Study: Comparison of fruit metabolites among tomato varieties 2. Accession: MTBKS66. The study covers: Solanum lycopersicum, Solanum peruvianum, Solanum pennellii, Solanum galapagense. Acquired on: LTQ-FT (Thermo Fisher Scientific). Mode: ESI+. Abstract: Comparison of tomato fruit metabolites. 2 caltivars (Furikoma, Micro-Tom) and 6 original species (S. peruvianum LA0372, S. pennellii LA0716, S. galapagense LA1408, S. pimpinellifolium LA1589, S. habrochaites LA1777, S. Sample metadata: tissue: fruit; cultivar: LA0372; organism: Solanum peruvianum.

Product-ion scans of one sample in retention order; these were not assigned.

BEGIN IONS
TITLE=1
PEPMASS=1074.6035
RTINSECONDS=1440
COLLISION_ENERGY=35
507.5078 361
570.4408 164
618.0750 415
707.4465 958
721.4434 91
748.5598 120
885.1433 210
912.6998 262
924.1715 318
942.2473 192
943.4388 999
1024.1895 660
1042.2164 204
1047.4609 980
1056.7913 175
END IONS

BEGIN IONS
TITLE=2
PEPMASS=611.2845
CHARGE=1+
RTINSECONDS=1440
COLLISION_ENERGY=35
175.1447 31
195.1373 162
196.1489 78
197.2423 73
236.2259 55
237.2949 60
335.7255 32
365.2072 41
366.1946 81
367.2457 115
368.1675 57
369.1940 73
370.2855 112
395.2625 34
397.2711 354
398.2755 554
399.2834 875
436.1844 50
437.2496 89
438.2834 120
448.3007 205
449.2444 666
450.2158 999
523.3821 48
553.4504 65
579.2357 493
593.3101 396
594.2733 68
END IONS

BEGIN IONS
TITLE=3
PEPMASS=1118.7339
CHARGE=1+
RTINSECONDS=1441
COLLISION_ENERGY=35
499.9556 198
631.8356 809
710.8177 292
766.0032 549
856.2029 204
913.6165 205
956.9554 198
1058.1831 330
1066.5601 167
1068.1366 253
1073.3618 464
1077.6907 999
1088.5645 126
1100.3673 714
END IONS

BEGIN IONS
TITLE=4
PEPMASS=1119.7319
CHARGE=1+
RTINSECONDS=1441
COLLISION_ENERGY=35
609.9854 169
735.2006 404
742.4077 356
748.1153 415
829.3734 170
841.5515 649
863.4982 263
908.3219 999
921.5469 412
988.4966 444
1073.6804 460
1088.4498 780
1101.6305 242
END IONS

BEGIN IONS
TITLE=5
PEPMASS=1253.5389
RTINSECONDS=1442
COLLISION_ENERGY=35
571.3901 114
828.6447 77
1070.3724 79
1131.0173 99
1139.5806 116
1142.7444 112
1169.7336 609
1185.7770 258
1189.3278 87
1191.4551 999
1209.0933 129
1224.3320 259
1235.3807 72
END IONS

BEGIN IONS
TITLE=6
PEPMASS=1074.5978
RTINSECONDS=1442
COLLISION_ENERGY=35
438.3457 742
716.4047 112
722.4440 584
730.0569 573
744.2762 399
746.2370 667
762.2390 123
765.4066 184
812.2700 411
847.4059 135
876.1228 551
943.3379 502
952.6210 247
1003.3569 505
1030.3521 247
1056.6099 999
END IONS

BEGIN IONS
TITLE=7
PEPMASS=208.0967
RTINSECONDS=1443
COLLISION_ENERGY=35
89.0256 22
90.0762 56
118.9600 21
133.0704 33
134.0973 67
135.0194 595
135.9622 17
138.0953 322
141.1563 15
144.1114 65
145.1283 62
146.1584 22
151.0783 54
152.1209 369
159.2016 21
162.1012 97
164.1741 32
166.0698 102
167.0107 999
171.1171 68
172.1831 34
176.1081 48
180.0002 176
184.9722 111
187.0873 17
190.0405 195
191.1940 256
192.1794 48
END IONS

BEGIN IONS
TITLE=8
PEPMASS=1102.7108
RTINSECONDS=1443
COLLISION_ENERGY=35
339.1493 73
372.1362 51
485.2171 117
486.3043 210
487.3298 54
505.3628 45
514.0882 84
515.1658 85
536.3571 51
607.4446 42
608.3309 157
638.3287 39
647.2789 172
648.3648 264
665.2565 753
666.3049 999
745.3555 37
860.0892 45
875.2467 40
876.5273 37
892.4143 109
893.4365 85
931.6099 49
971.3842 129
989.3815 67
1044.4449 318
1074.2683 40
1084.6060 471
END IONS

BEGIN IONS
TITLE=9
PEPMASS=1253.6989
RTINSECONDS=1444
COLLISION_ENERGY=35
529.2784 453
585.5249 636
642.6350 496
651.6006 491
661.2401 433
697.8767 806
769.7463 700
1030.4061 243
1066.7880 488
1091.2893 216
1169.5679 250
1172.9456 680
1188.8275 999
END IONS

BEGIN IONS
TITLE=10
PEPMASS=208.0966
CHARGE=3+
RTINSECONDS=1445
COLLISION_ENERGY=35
72.2226 32
90.0805 56
119.1416 32
122.2078 38
126.0469 29
133.0360 54
134.1715 34
135.0615 202
135.9832 64
137.0875 51
138.1179 520
146.2286 104
148.2289 82
149.0473 65
150.9365 116
152.0263 293
162.1950 38
163.1988 36
166.3512 196
167.0618 999
170.9084 53
172.2800 47
175.9108 87
184.9817 258
189.6074 55
190.2394 133
191.2004 225
199.1738 57
END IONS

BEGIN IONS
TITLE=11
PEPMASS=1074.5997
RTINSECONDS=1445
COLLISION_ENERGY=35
438.2650 499
515.0597 306
529.0067 178
598.8791 400
754.5903 999
764.9103 148
833.4716 251
894.2737 214
912.5270 224
914.4214 182
942.4529 100
943.3837 228
1000.3145 352
END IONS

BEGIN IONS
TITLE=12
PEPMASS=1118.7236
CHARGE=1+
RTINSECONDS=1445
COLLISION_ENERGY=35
522.1550 191
665.9269 547
755.8777 534
897.5408 683
962.0455 415
981.3455 999
986.1416 192
1028.6003 262
1074.1287 254
1090.7773 180
1100.2584 919
1100.9471 950
END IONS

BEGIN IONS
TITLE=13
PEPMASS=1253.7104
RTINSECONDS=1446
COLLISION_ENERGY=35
613.2661 181
708.2441 88
1045.4957 141
1069.9861 171
1170.1177 361
1171.9968 238
1188.6677 999
1190.9564 450
1209.3634 203
1225.8237 458
END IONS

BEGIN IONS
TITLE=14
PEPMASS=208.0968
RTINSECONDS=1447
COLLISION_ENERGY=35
90.0558 39
95.8659 17
119.1370 24
121.0561 38
135.1127 70
138.1801 467
146.1917 94
147.1671 14
148.0744 17
149.0367 125
151.0083 64
152.1108 244
154.1698 20
161.9444 34
164.1532 47
166.0303 169
167.0092 999
169.0684 13
177.2115 17
178.0952 19
180.2092 54
184.9794 117
190.1845 157
191.1583 218
191.9505 76
193.1260 47
195.9728 32
199.0446 180
END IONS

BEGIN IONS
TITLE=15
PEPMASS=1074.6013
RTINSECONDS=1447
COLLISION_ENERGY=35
533.0747 205
552.1989 999
600.1555 487
851.7115 267
894.4736 386
915.4427 630
924.7511 447
942.5515 419
1030.4249 302
1056.1653 223
END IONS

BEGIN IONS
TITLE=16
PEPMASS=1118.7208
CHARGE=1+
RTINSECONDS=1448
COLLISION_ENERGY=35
638.4869 156
746.3320 241
773.9300 323
822.3799 389
883.4510 799
916.3391 406
934.8347 999
938.3402 210
991.5598 242
1019.6282 519
1050.6753 725
1086.5325 108
1100.6648 739
END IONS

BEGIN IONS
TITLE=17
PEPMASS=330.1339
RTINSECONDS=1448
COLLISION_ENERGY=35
145.0598 53
177.0630 999
END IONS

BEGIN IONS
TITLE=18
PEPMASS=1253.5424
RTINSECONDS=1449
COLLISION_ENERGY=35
643.7649 162
785.9565 352
818.7417 413
833.0210 360
924.5327 606
1010.6344 451
1042.4186 999
1121.4208 928
END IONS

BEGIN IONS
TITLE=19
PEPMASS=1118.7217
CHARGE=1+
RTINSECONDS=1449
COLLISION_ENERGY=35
433.6601 556
609.5300 480
615.3560 552
681.2444 461
750.3284 999
938.5771 217
1074.6617 651
1100.2078 376
END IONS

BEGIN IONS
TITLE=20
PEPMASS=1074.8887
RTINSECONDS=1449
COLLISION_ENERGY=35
552.3198 145
571.5607 217
604.3523 113
648.1860 143
763.8906 302
826.1663 160
874.1813 391
911.8611 79
914.7806 227
942.3020 92
945.7269 352
952.0337 553
978.9269 849
1002.5378 185
1019.4012 999
1020.7866 76
1024.5452 71
1034.4028 215
1039.4194 438
1041.1836 164
1043.4576 248
END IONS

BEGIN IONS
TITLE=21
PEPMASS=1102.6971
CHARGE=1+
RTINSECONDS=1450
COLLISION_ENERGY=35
339.2012 52
340.1084 39
358.1869 24
392.1743 27
485.2700 115
486.2874 242
504.3802 23
505.2612 24
514.2272 39
607.2927 82
608.2815 78
647.2098 196
648.3146 400
665.1849 765
666.2061 999
746.2551 49
835.1136 36
876.1881 25
892.0310 111
893.3129 83
971.5425 78
989.5035 51
1044.3835 208
1071.5095 25
1074.4680 49
1083.9192 64
1084.5439 353
1085.1899 23
END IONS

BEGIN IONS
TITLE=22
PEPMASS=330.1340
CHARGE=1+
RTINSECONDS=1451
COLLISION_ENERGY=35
145.0066 44
177.0179 999
END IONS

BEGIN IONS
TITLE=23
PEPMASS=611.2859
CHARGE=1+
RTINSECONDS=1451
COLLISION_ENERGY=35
195.0923 127
196.1445 72
236.2447 67
237.2006 74
336.2158 25
349.3220 36
365.1509 50
366.2843 111
367.3247 102
368.3013 45
369.3728 102
370.2407 90
397.2288 306
398.2426 629
399.2230 815
436.2446 76
437.2151 104
438.1197 103
448.1299 133
449.2080 631
450.2842 999
509.2963 29
523.4392 77
553.3387 70
578.3943 59
579.2741 383
593.3533 352
594.2126 32
END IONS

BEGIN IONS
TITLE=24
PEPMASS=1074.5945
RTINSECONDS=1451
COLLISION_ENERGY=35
587.5026 242
600.0791 162
741.5005 346
749.6808 255
781.1347 536
912.2814 127
923.8159 254
924.4366 191
927.2982 67
942.1427 815
973.2633 781
1011.3931 101
1031.8312 999
1056.2288 446
END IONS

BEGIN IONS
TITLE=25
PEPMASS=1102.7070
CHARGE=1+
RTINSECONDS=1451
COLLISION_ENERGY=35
339.1607 54
357.1958 31
372.1621 30
373.2710 40
391.4329 48
485.3448 228
486.3733 166
504.3387 69
505.5015 31
537.4399 32
607.3938 128
608.4716 121
632.8219 41
646.7092 31
647.4087 278
648.3236 267
665.2544 671
666.2656 999
730.1348 39
746.8065 49
874.5691 33
875.4259 29
892.4163 159
893.3901 40
971.4452 98
989.4882 35
1044.4386 319
1084.4910 506
END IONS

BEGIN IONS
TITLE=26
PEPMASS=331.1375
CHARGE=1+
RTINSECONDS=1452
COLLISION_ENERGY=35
145.1020 54
146.1293 45
177.0667 855
178.0634 999
END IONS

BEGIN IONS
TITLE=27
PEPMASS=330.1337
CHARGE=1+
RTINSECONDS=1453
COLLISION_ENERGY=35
145.1086 46
177.0489 999
END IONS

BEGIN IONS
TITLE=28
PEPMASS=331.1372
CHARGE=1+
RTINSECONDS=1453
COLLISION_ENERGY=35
145.0240 50
146.1257 35
177.0545 846
178.0472 999
END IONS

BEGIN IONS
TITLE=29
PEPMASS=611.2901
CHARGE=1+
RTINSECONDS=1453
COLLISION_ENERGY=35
174.0270 40
195.1707 126
196.1446 85
197.1071 58
236.1983 80
237.2208 44
366.3331 138
367.2604 89
368.1730 53
369.2349 108
370.1351 89
395.4127 48
397.2628 388
398.2502 624
399.3420 895
435.2098 41
436.2283 59
437.1732 66
438.2421 129
448.2495 191
449.2173 689
450.2741 999
523.3210 34
553.3143 57
578.5876 48
579.3271 452
593.2877 384
594.1949 52
END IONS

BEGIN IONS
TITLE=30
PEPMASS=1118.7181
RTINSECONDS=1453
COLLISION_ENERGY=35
456.7602 56
630.8611 509
642.4402 209
808.3824 167
845.0717 123
938.6096 83
986.4421 305
1008.0958 179
1029.0055 999
1058.3119 325
END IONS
